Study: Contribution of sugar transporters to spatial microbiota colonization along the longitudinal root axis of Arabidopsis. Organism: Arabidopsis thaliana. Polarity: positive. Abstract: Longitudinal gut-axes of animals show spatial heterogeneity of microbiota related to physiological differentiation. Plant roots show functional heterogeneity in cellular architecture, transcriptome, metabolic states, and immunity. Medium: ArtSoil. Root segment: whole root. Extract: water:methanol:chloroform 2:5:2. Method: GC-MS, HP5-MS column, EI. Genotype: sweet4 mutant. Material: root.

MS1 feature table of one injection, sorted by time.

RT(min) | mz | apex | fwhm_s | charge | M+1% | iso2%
17.12 | 298.1 | 3.4e3 | 3 | - | - | -
17.12 | 347.1 | 3.4e3 | 2 | - | - | -
17.12 | 252.1 | 2.9e3 | 3 | - | - | -
17.12 | 170.0 | 2.8e3 | 3 | - | - | -
17.12 | 179.0 | 2.5e3 | 3 | - | - | -
17.19 | 262.1 | 2.5e3 | 2 | - | - | -
17.19 | 103.0 | 1.9e4 | 2 | 1 | 12 | -
17.19 | 334.1 | 1.5e4 | 2 | - | - | -
17.19 | 335.1 | 8.6e3 | 2 | 1 | 27 | -
17.19 | 305.1 | 4.2e3 | 2 | - | - | -
17.19 | 306.1 | 2.5e3 | 2 | - | - | -
17.20 | 172.1 | 7.9e3 | 2 | - | - | -
17.20 | 394.2 | 7.0e3 | 2 | 1 | 42 | 24
17.20 | 364.2 | 4.3e3 | 2 | - | - | -
17.20 | 221.0 | 4.0e3 | 3 | - | - | -
17.20 | 393.2 | 3.6e3 | 2 | - | - | -
17.20 | 365.2 | 3.3e3 | 2 | 1 | 40 | 21
17.20 | 235.1 | 3.2e3 | 2 | 1 | 28 | 18
17.20 | 277.1 | 2.6e3 | 2 | - | - | -
17.20 | 189.0 | 4.4e3 | 3 | - | - | -
17.20 | 173.0 | 3.6e3 | 2 | - | - | -
17.21 | 233.1 | 2.5e3 | 2 | - | - | -
17.21 | 81.0 | 4.1e3 | 2 | - | - | -
17.21 | 331.1 | 3.5e3 | 2 | - | - | -
17.27 | 253.1 | 6.8e3 | 2 | 1 | 27 | -
17.29 | 341.0 | 4.1e3 | 2 | - | - | -
17.29 | 222.0 | 3.9e3 | 2 | - | - | -
17.29 | 355.0 | 1.8e4 | 2 | 1 | 37 | 23
17.29 | 429.1 | 1.7e4 | 2 | 1 | 42 | 29
17.29 | 221.1 | 1.3e4 | 2 | - | - | -
17.29 | 281.0 | 1.1e4 | 2 | - | - | -
17.29 | 282.0 | 3.7e3 | 2 | - | - | -
17.29 | 267.0 | 2.4e3 | 2 | - | - | -
17.29 | 295.1 | 4.0e3 | 2 | 1 | 28 | 26
17.29 | 283.0 | 2.9e3 | 2 | - | - | -
17.29 | 223.0 | 2.1e3 | 2 | - | - | -
17.31 | 116.0 | 2.5e3 | 3 | - | - | -
17.31 | 144.1 | 3.4e3 | 2 | - | - | -
17.31 | 174.1 | 2.6e3 | 2 | - | - | -
17.33 | 284.2 | 6.2e3 | 2 | 1 | 20 | 7
17.33 | 70.0 | 3.0e3 | 2 | - | - | -
17.33 | 152.1 | 2.5e3 | 2 | - | - | -
17.37 | 189.0 | 2.3e3 | 2 | - | - | -
17.37 | 361.2 | 1.0e4 | 2 | 1 | 33 | 18
17.37 | 243.0 | 2.8e3 | 2 | - | - | -
17.37 | 169.0 | 2.7e3 | 2 | - | - | -
17.37 | 271.0 | 2.1e3 | 2 | - | - | -
17.38 | 331.1 | 5.0e3 | 2 | - | - | -
17.38 | 129.0 | 4.3e3 | 2 | - | - | -
17.38 | 205.0 | 3.0e3 | 2 | - | - | -
17.38 | 332.1 | 2.1e3 | 2 | - | - | -
17.38 | 396.2 | 2.5e3 | 2 | 1 | 38 | 24
17.39 | 368.1 | 5.0e3 | 1 | 1 | 41 | 20
17.39 | 396.1 | 2.6e3 | 2 | 1 | 36 | 22
17.39 | 117.0 | 8.9e3 | 2 | - | - | -
17.39 | 116.0 | 4.1e3 | 2 | - | - | -
17.39 | 101.0 | 2.5e3 | 3 | - | - | -
17.39 | 161.1 | 2.4e3 | 2 | - | - | -
17.42 | 315.0 | 2.3e3 | 3 | 1 | 35 | -
17.55 | 334.1 | 2.2e3 | 2 | - | - | -
17.55 | 393.1 | 3.7e3 | 2 | 1 | 41 | 23
17.57 | 98.0 | 6.1e3 | 2 | - | - | -
17.58 | 85.0 | 4.2e3 | 2 | - | - | -
17.58 | 194.1 | 2.7e3 | 2 | - | - | -
17.58 | 154.0 | 2.1e3 | 2 | - | - | -
17.61 | 319.1 | 5.7e3 | 3 | 1 | 33 | -
17.61 | 246.0 | 2.1e3 | 3 | - | - | -
17.62 | 156.0 | 2.7e3 | 3 | - | - | -
17.62 | 342.1 | 4.8e3 | 2 | 1 | 30 | 15
17.62 | 205.1 | 4.7e3 | 3 | - | - | -
17.62 | 253.0 | 2.8e3 | 3 | - | - | -
17.63 | 290.1 | 1.2e4 | 3 | 1 | 26 | -
17.69 | 159.1 | 2.4e3 | 2 | - | - | -
17.69 | 221.0 | 4.6e3 | 2 | - | - | -
17.69 | 295.0 | 2.3e3 | 2 | 1 | 29 | -
17.72 | 245.1 | 3.0e3 | 2 | - | - | -
17.72 | 319.1 | 2.6e3 | 2 | - | - | -
17.77 | 203.1 | 2.7e3 | 2 | - | - | -
17.80 | 355.3 | 3.1e3 | 2 | - | - | -
17.80 | 204.1 | 1.3e4 | 2 | - | - | -
17.82 | 459.2 | 2.4e3 | 2 | 1 | 44 | -
17.82 | 315.1 | 2.1e4 | 2 | 1 | 29 | 16
17.83 | 217.1 | 1.9e4 | 3 | 1 | 26 | 12
17.83 | 357.1 | 6.7e3 | 2 | 1 | 32 | 23
17.83 | 157.0 | 3.8e3 | 2 | - | - | -
17.83 | 89.0 | 2.3e3 | 3 | - | - | -
17.84 | 247.1 | 6.7e3 | 2 | 1 | 23 | 17
17.84 | 129.0 | 6.6e3 | 3 | - | - | -
17.84 | 161.0 | 2.2e3 | 2 | - | - | -
17.84 | 211.0 | 2.2e3 | 3 | - | - | -
17.84 | 387.2 | 1.8e4 | 2 | 1 | 30 | 22
17.84 | 160.0 | 4.3e3 | 2 | - | - | -
17.84 | 314.0 | 3.1e3 | 2 | - | - | -
17.84 | 471.1 | 2.7e3 | 2 | 1 | 41 | 26
17.84 | 331.1 | 3.1e3 | 2 | - | - | -
17.90 | 105.0 | 2.7e3 | 3 | - | - | -
17.91 | 331.1 | 5.0e3 | 2 | - | - | -
17.91 | 243.0 | 2.1e3 | 2 | - | - | -
17.91 | 357.1 | 1.3e4 | 2 | 1 | 30 | 18
17.91 | 160.1 | 1.1e4 | 2 | - | - | -
17.91 | 133.0 | 8.7e3 | 3 | - | - | -
17.91 | 157.0 | 7.5e3 | 2 | - | - | -
17.91 | 191.0 | 6.9e3 | 3 | - | - | -
17.91 | 218.1 | 5.7e3 | 3 | - | - | -
17.91 | 161.1 | 5.2e3 | 2 | - | - | -
17.91 | 116.0 | 3.7e3 | 2 | - | - | -
17.91 | 186.0 | 2.8e3 | 2 | - | - | -
17.91 | 219.0 | 2.7e3 | 3 | - | - | -
17.91 | 143.0 | 2.2e3 | 3 | - | - | -
17.91 | 225.0 | 2.2e3 | 2 | - | - | -
17.92 | 247.1 | 1.5e4 | 2 | 1 | 25 | 13
17.92 | 315.1 | 1.4e4 | 2 | 1 | 30 | 16
17.92 | 129.0 | 1.1e4 | 2 | - | - | -
17.92 | 471.2 | 6.4e3 | 1 | 1 | 37 | 25
17.92 | 314.1 | 6.3e3 | 2 | - | - | -
17.92 | 130.0 | 4.9e3 | 3 | - | - | -
17.92 | 101.0 | 4.5e3 | 2 | - | - | -
17.92 | 189.0 | 3.7e3 | 2 | - | - | -
17.92 | 211.0 | 3.4e3 | 2 | - | - | -
17.92 | 231.0 | 2.9e3 | 2 | - | - | -
17.92 | 230.1 | 2.9e3 | 2 | - | - | -
17.92 | 193.0 | 2.8e3 | 3 | - | - | -
17.92 | 89.0 | 2.7e3 | 3 | - | - | -
17.92 | 407.2 | 2.5e3 | 2 | 1 | 36 | -
17.92 | 283.0 | 3.2e3 | 2 | 1 | 25 | -
17.92 | 203.0 | 2.8e3 | 2 | - | - | -
17.99 | 470.1 | 2.9e3 | 2 | 1 | 45 | 20
18.01 | 285.2 | 2.3e3 | 2 | 1 | 32 | -
18.02 | 245.0 | 2.5e3 | 2 | - | - | -
18.02 | 305.1 | 2.5e3 | 2 | - | - | -
18.02 | 417.2 | 2.4e3 | 2 | 1 | 39 | 24
18.02 | 369.1 | 2.4e3 | 2 | - | - | -
18.03 | 370.1 | 2.2e3 | 2 | - | - | -
18.04 | 315.1 | 3.8e3 | 3 | - | - | -
18.05 | 247.1 | 3.0e3 | 2 | - | - | -
18.05 | 387.2 | 7.1e3 | 2 | 1 | 39 | 25
18.05 | 299.0 | 9.9e3 | 3 | 1 | 27 | 16
18.05 | 357.1 | 2.8e3 | 2 | 1 | 32 | -
18.11 | 129.0 | 6.2e3 | 3 | - | - | -
18.13 | 315.1 | 2.6e3 | 2 | - | - | -
18.17 | 233.0 | 2.1e3 | 2 | 1 | 25 | -
18.18 | 204.1 | 1.3e4 | 2 | - | - | -
18.18 | 219.1 | 5.1e3 | 2 | - | - | -
18.18 | 292.1 | 4.9e3 | 2 | - | - | -
18.18 | 305.1 | 4.9e3 | 2 | 1 | 33 | -
18.18 | 375.1 | 3.7e3 | 2 | 1 | 35 | 25
18.18 | 206.1 | 2.2e3 | 2 | - | - | -
18.21 | 239.1 | 7.5e3 | 2 | 1 | 27 | -
18.23 | 326.9 | 2.3e3 | 2 | - | - | -
18.24 | 221.1 | 2.0e4 | 2 | 1 | 26 | 14
18.24 | 431.1 | 5.4e3 | 2 | 1 | 35 | -
18.24 | 267.0 | 3.2e3 | 2 | - | - | -
18.24 | 415.0 | 2.9e3 | 2 | 1 | 37 | -
18.24 | 400.9 | 2.8e3 | 2 | 1 | 38 | 29
18.24 | 281.0 | 1.8e4 | 2 | 1 | 33 | 22
18.24 | 355.1 | 1.8e4 | 2 | 1 | 37 | 29
18.24 | 429.1 | 1.7e4 | 2 | 1 | 39 | -
18.24 | 503.1 | 8.3e3 | 2 | 1 | 53 | -
18.24 | 295.1 | 5.7e3 | 2 | 1 | 29 | 23
18.24 | 341.0 | 5.4e3 | 2 | - | - | -
18.24 | 505.2 | 3.1e3 | 2 | 1 | 31 | 22
18.24 | 369.1 | 2.7e3 | 2 | - | - | -
18.24 | 319.1 | 7.3e3 | 2 | 1 | 35 | 19
18.24 | 305.1 | 5.7e3 | 2 | - | - | -
18.24 | 433.2 | 5.0e3 | 2 | 1 | 47 | 24
18.24 | 189.0 | 3.9e3 | 3 | - | - | -
18.24 | 97.0 | 2.4e3 | 3 | - | - | -
18.24 | 342.0 | 2.3e3 | 2 | - | - | -
18.25 | 205.1 | 1.1e4 | 3 | 1 | 25 | -
18.25 | 103.0 | 1.1e4 | 3 | 1 | 12 | -
18.25 | 307.1 | 7.7e3 | 2 | 1 | 32 | 17
18.25 | 259.1 | 6.9e3 | 2 | 1 | 25 | 14
18.25 | 169.0 | 3.0e3 | 2 | - | - | -
18.25 | 306.1 | 2.4e3 | 2 | - | - | -
18.25 | 191.1 | 2.0e4 | 2 | 1 | 21 | 14
18.25 | 331.1 | 1.3e4 | 2 | 1 | 37 | 25
18.25 | 421.2 | 6.1e3 | 2 | 1 | 37 | 22
18.25 | 262.1 | 5.4e3 | 2 | - | - | -
18.25 | 376.1 | 2.1e3 | 2 | - | - | -
18.26 | 204.1 | 1.3e4 | 4 | - | - | -
18.27 | 299.0 | 9.4e3 | 2 | 1 | 28 | 17
18.27 | 129.0 | 7.0e3 | 4 | - | - | -
18.27 | 387.1 | 5.6e3 | 2 | 1 | 39 | 27
18.27 | 315.0 | 2.8e3 | 2 | - | - | -
18.37 | 117.0 | 6.4e3 | 2 | - | - | -
18.37 | 369.3 | 4.8e3 | 2 | 1 | 27 | 10
18.37 | 132.0 | 3.9e3 | 2 | - | - | -
18.37 | 145.0 | 2.4e3 | 2 | - | - | -
18.37 | 146.1 | 2.5e3 | 2 | - | - | -
18.41 | 205.1 | 3.6e3 | 3 | - | - | -
18.41 | 331.1 | 3.9e3 | 2 | - | - | -
18.42 | 307.1 | 3.6e3 | 2 | 1 | 32 | 19
18.42 | 262.1 | 3.0e3 | 2 | - | - | -
18.47 | 307.1 | 3.0e3 | 2 | - | - | -
18.52 | 169.0 | 2.7e3 | 2 | - | - | -
18.52 | 271.0 | 2.3e3 | 2 | - | - | -
18.52 | 197.0 | 5.4e3 | 2 | - | - | -
18.52 | 331.1 | 4.4e3 | 2 | - | - | -
18.52 | 233.1 | 2.9e3 | 2 | - | - | -
18.52 | 270.0 | 2.9e3 | 2 | - | - | -
18.55 | 191.0 | 1.0e4 | 2 | 1 | 17 | -
18.55 | 389.1 | 6.9e3 | 2 | 1 | 31 | 17
18.56 | 387.1 | 1.3e4 | 2 | 1 | 37 | -
18.56 | 305.1 | 4.1e3 | 2 | - | - | -
18.56 | 343.1 | 3.5e3 | 2 | - | - | -
18.56 | 433.2 | 2.5e3 | 2 | - | - | -
18.56 | 217.1 | 2.0e4 | 5 | - | - | -
18.56 | 246.1 | 2.9e3 | 2 | - | - | -
18.56 | 243.1 | 2.5e3 | 4 | - | - | -
18.56 | 230.0 | 2.2e3 | 3 | - | - | -
18.56 | 345.1 | 2.1e3 | 2 | - | - | -
18.56 | 332.1 | 2.6e3 | 2 | - | - | -
18.57 | 361.1 | 2.5e3 | 2 | - | - | -
18.58 | 129.0 | 5.3e3 | 8 | - | - | -
18.58 | 105.0 | 3.3e3 | 3 | - | - | -
18.58 | 201.0 | 2.3e3 | 1 | - | - | -
18.60 | 245.0 | 2.6e3 | 2 | - | - | -
18.63 | 221.0 | 4.4e3 | 2 | - | - | -
18.64 | 295.1 | 2.1e3 | 2 | - | - | -
18.65 | 204.1 | 1.7e4 | 2 | 1 | 24 | 13
18.65 | 361.2 | 6.0e3 | 2 | 1 | 35 | 17
18.71 | 201.0 | 2.5e3 | 2 | - | - | -
18.77 | 360.1 | 6.4e3 | 2 | - | - | -
18.77 | 205.1 | 4.8e3 | 2 | - | - | -
18.77 | 519.2 | 2.1e3 | 2 | - | - | -
18.78 | 430.2 | 7.5e3 | 2 | 1 | 35 | 25
18.78 | 520.3 | 3.8e3 | 2 | 1 | 48 | 25
18.78 | 245.0 | 3.0e3 | 2 | - | - | -
18.78 | 361.1 | 2.6e3 | 4 | - | - | -
18.82 | 169.0 | 2.2e3 | 2 | - | - | -
18.95 | 243.0 | 2.2e3 | 2 | - | - | -
18.95 | 169.0 | 2.1e3 | 2 | - | - | -
18.95 | 361.2 | 1.2e4 | 2 | 1 | 30 | 19
18.95 | 157.0 | 2.3e3 | 2 | - | - | -
18.96 | 275.1 | 2.4e3 | 2 | - | - | -
18.96 | 271.1 | 2.2e3 | 2 | 1 | 26 | -
18.96 | 166.0 | 3.0e3 | 2 | - | - | -
19.01 | 130.1 | 8.0e3 | 3 | - | - | -
19.01 | 407.2 | 5.2e3 | 2 | 1 | 30 | 18
19.01 | 289.1 | 4.7e3 | 2 | 1 | 30 | -
19.01 | 215.0 | 4.1e3 | 2 | - | - | -
19.01 | 243.1 | 4.1e3 | 2 | - | - | -
19.01 | 115.0 | 4.0e3 | 4 | - | - | -
19.01 | 259.1 | 4.3e3 | 2 | 1 | 25 | 15
19.01 | 305.1 | 2.4e3 | 4 | - | - | -
19.04 | 117.1 | 1.5e4 | 2 | 1 | 14 | -
19.04 | 245.1 | 6.4e3 | 3 | 1 | 26 | -
19.04 | 143.0 | 4.4e3 | 3 | - | - | -
19.04 | 155.1 | 4.2e3 | 3 | - | - | -
19.04 | 229.1 | 4.0e3 | 3 | - | - | -
19.04 | 232.1 | 3.2e3 | 2 | - | - | -
19.04 | 247.1 | 2.9e3 | 2 | 1 | 26 | -
19.04 | 171.0 | 2.1e3 | 3 | - | - | -
19.04 | 273.1 | 1.9e4 | 2 | 1 | 22 | 11
19.04 | 363.2 | 1.8e4 | 2 | 1 | 33 | 16
19.04 | 191.1 | 1.3e4 | 3 | 1 | 19 | -
19.04 | 129.0 | 8.9e3 | 3 | - | - | -
19.04 | 319.1 | 7.8e3 | 2 | 1 | 36 | 16
19.04 | 157.0 | 6.4e3 | 3 | 1 | 21 | -
19.04 | 231.1 | 6.2e3 | 3 | - | - | -
19.04 | 189.0 | 4.9e3 | 3 | - | - | -
19.04 | 257.1 | 4.7e3 | 2 | 1 | 28 | -
19.04 | 183.1 | 4.5e3 | 2 | - | - | -
19.04 | 159.0 | 2.7e3 | 3 | - | - | -
19.04 | 83.0 | 2.5e3 | 3 | - | - | -
19.04 | 97.0 | 2.4e3 | 5 | - | - | -
19.04 | 383.3 | 1.0e4 | 1 | 1 | 33 | 12
19.04 | 203.0 | 2.2e3 | 4 | - | - | -
19.06 | 116.0 | 3.0e3 | 2 | - | - | -
19.06 | 161.0 | 2.3e3 | 2 | 1 | 19 | -
19.10 | 172.1 | 1.1e4 | 2 | - | - | -
19.10 | 200.1 | 4.0e3 | 2 | - | - | -
19.10 | 100.0 | 2.5e3 | 2 | - | - | -
19.10 | 331.1 | 2.4e3 | 2 | - | - | -
19.11 | 169.0 | 6.6e3 | 2 | 1 | 18 | -
19.11 | 243.1 | 5.9e3 | 2 | 1 | 23 | -
19.11 | 271.1 | 5.6e3 | 2 | 1 | 29 | -
19.11 | 289.1 | 4.0e3 | 1 | 1 | 29 | -
19.11 | 173.0 | 2.7e3 | 2 | - | - | -
19.11 | 84.0 | 2.6e3 | 3 | - | - | -
19.11 | 156.0 | 2.6e3 | 2 | - | - | -
19.11 | 229.1 | 2.2e3 | 2 | - | - | -
19.13 | 429.1 | 1.5e4 | 2 | 1 | 45 | 29
19.13 | 503.1 | 7.7e3 | 2 | 1 | 52 | -
19.13 | 295.1 | 7.3e3 | 2 | 1 | 33 | 28
19.13 | 341.0 | 7.2e3 | 2 | - | - | -
19.13 | 267.0 | 4.0e3 | 2 | 1 | 31 | -
19.13 | 369.1 | 3.3e3 | 2 | 1 | 39 | 22
19.13 | 415.0 | 3.3e3 | 2 | - | - | -
19.13 | 401.0 | 3.0e3 | 2 | - | - | -
19.13 | 342.0 | 2.8e3 | 2 | - | - | -
19.13 | 327.0 | 2.5e3 | 3 | - | - | -
19.13 | 505.1 | 2.9e3 | 2 | 1 | 34 | -
19.13 | 343.0 | 2.1e3 | 2 | - | - | -
19.26 | 217.1 | 2.0e4 | 3 | - | - | -
19.26 | 204.1 | 1.4e4 | 3 | - | - | -
19.26 | 205.1 | 4.3e3 | 7 | - | - | -
19.26 | 305.1 | 2.5e3 | 2 | - | - | -
19.26 | 206.0 | 2.2e3 | 3 | - | - | -
19.26 | 175.0 | 3.5e3 | 2 | 1 | 22 | -
19.26 | 232.0 | 2.5e3 | 2 | - | - | -
19.26 | 273.1 | 2.2e3 | 3 | - | - | -
19.27 | 243.0 | 2.1e3 | 5 | - | - | -
19.27 | 361.2 | 4.7e3 | 3 | - | - | -
19.28 | 331.1 | 2.8e3 | 3 | - | - | -
19.28 | 183.1 | 2.7e3 | 2 | - | - | -
19.29 | 219.1 | 2.9e3 | 4 | - | - | -
19.33 | 239.2 | 2.4e3 | 2 | 1 | 19 | -
19.34 | 371.3 | 1.1e4 | 2 | 1 | 32 | 11
19.34 | 203.0 | 3.2e3 | 2 | - | - | -
19.46 | 361.2 | 6.2e3 | 2 | 1 | 28 | -
19.46 | 267.0 | 2.7e3 | 2 | - | - | -
19.51 | 156.0 | 2.5e3 | 2 | - | - | -
19.51 | 218.1 | 1.9e4 | 2 | - | - | -
19.51 | 232.1 | 1.3e4 | 2 | - | - | -
19.51 | 345.2 | 8.1e3 | 2 | 1 | 34 | 19
19.51 | 128.1 | 5.5e3 | 2 | - | - | -
19.51 | 221.0 | 4.4e3 | 2 | 1 | 24 | 22
19.51 | 68.0 | 3.3e3 | 2 | - | - | -
19.51 | 70.0 | 2.9e3 | 2 | - | - | -
19.51 | 212.1 | 2.7e3 | 2 | - | - | -
19.51 | 116.0 | 2.7e3 | 2 | - | - | -
19.51 | 158.0 | 2.5e3 | 2 | - | - | -
19.51 | 102.0 | 2.4e3 | 2 | - | - | -
19.51 | 315.0 | 2.1e3 | 7 | - | - | -
19.52 | 246.1 | 1.7e4 | 2 | 1 | 23 | 15
19.52 | 191.1 | 8.9e3 | 4 | 1 | 20 | -
19.52 | 373.2 | 5.5e3 | 2 | - | - | -
19.52 | 260.1 | 4.9e3 | 2 | - | - | -
19.52 | 355.2 | 4.6e3 | 2 | - | - | -
19.52 | 233.1 | 4.0e3 | 2 | - | - | -
19.52 | 142.0 | 4.0e3 | 2 | - | - | -
19.52 | 258.1 | 3.9e3 | 2 | - | - | -
19.52 | 157.1 | 3.6e3 | 2 | - | - | -
19.52 | 445.2 | 3.0e3 | 2 | 1 | 43 | -
19.52 | 100.0 | 2.7e3 | 2 | - | - | -
19.52 | 241.1 | 2.6e3 | 2 | - | - | -
19.52 | 245.1 | 2.5e3 | 2 | - | - | -
19.52 | 374.2 | 2.5e3 | 2 | - | - | -
19.52 | 283.1 | 2.5e3 | 2 | - | - | -
19.52 | 82.0 | 2.2e3 | 2 | - | - | -
19.52 | 273.1 | 4.2e3 | 2 | - | - | -
19.52 | 214.1 | 3.1e3 | 2 | - | - | -
19.52 | 375.1 | 2.4e3 | 2 | - | - | -
19.55 | 143.0 | 3.2e3 | 3 | - | - | -
19.55 | 174.0 | 2.8e3 | 2 | - | - | -
19.55 | 535.2 | 4.4e3 | 2 | - | - | -
19.55 | 257.0 | 2.4e3 | 4 | - | - | -
19.55 | 169.0 | 2.4e3 | 7 | - | - | -
19.56 | 219.1 | 1.7e4 | 2 | 1 | 22 | -
19.56 | 117.0 | 1.5e4 | 3 | 1 | 14 | -
19.56 | 285.1 | 4.0e3 | 2 | - | - | -
19.56 | 277.1 | 2.2e3 | 1 | 1 | 30 | 23
19.56 | 333.1 | 4.1e3 | 2 | 1 | 34 | 18
19.56 | 274.1 | 4.1e3 | 2 | - | - | -
19.56 | 392.1 | 3.4e3 | 2 | - | - | -
19.56 | 244.0 | 2.5e3 | 2 | - | - | -
19.56 | 536.2 | 2.5e3 | 2 | - | - | -
19.56 | 173.0 | 2.3e3 | 2 | - | - | -
19.58 | 145.0 | 4.3e3 | 2 | - | - | -
19.59 | 397.3 | 8.8e3 | 2 | 1 | 34 | 11
19.59 | 132.0 | 6.0e3 | 2 | - | - | -
19.59 | 412.3 | 2.1e3 | 2 | 1 | 41 | -
19.59 | 361.1 | 6.1e3 | 2 | 1 | 35 | 19
19.67 | 204.1 | 1.2e4 | 2 | - | - | -
19.76 | 361.1 | 3.3e3 | 3 | 1 | 31 | -
19.76 | 227.1 | 3.3e3 | 1 | 1 | 19 | -
19.77 | 129.0 | 1.1e4 | 5 | - | - | -
19.95 | 195.0 | 2.4e3 | 3 | - | - | -
19.96 | 102.1 | 1.5e4 | 2 | - | - | -
19.96 | 109.0 | 1.5e4 | 2 | 1 | 11 | -
19.96 | 153.1 | 1.1e4 | 2 | - | - | -
19.96 | 202.1 | 1.1e4 | 2 | - | - | -
19.96 | 151.0 | 8.6e3 | 2 | - | - | -
19.96 | 87.0 | 7.1e3 | 2 | - | - | -
19.96 | 83.0 | 6.5e3 | 2 | - | - | -
19.96 | 359.2 | 6.4e3 | 2 | - | - | -
19.96 | 97.0 | 4.8e3 | 2 | - | - | -
19.96 | 114.0 | 4.8e3 | 2 | - | - | -
19.96 | 310.1 | 4.2e3 | 2 | - | - | -
19.96 | 142.1 | 2.1e4 | 2 | - | - | -
19.96 | 199.1 | 1.9e4 | 2 | 1 | 20 | -
19.96 | 292.1 | 1.9e4 | 2 | - | - | -
19.96 | 163.1 | 1.9e4 | 2 | 1 | 17 | 13
19.96 | 145.1 | 1.8e4 | 2 | - | - | -
19.96 | 177.0 | 1.8e4 | 2 | 1 | 19 | 17
19.96 | 141.0 | 1.7e4 | 2 | - | - | -
19.96 | 175.0 | 1.7e4 | 2 | 1 | 20 | -
19.96 | 113.0 | 1.6e4 | 2 | - | - | -
19.96 | 127.0 | 1.6e4 | 3 | - | - | -
19.96 | 303.1 | 1.6e4 | 2 | - | - | -
19.96 | 255.1 | 1.4e4 | 2 | - | - | -
19.96 | 116.0 | 1.4e4 | 2 | - | - | -
19.96 | 89.0 | 1.4e4 | 2 | 1 | 12 | -
19.96 | 318.2 | 1.4e4 | 2 | - | - | -
19.96 | 115.0 | 1.3e4 | 2 | - | - | -
19.96 | 156.1 | 1.2e4 | 2 | - | - | -
19.96 | 242.1 | 1.2e4 | 2 | - | - | -
19.96 | 464.2 | 1.1e4 | 2 | 1 | 48 | 27
19.96 | 304.1 | 1.1e4 | 2 | - | - | -
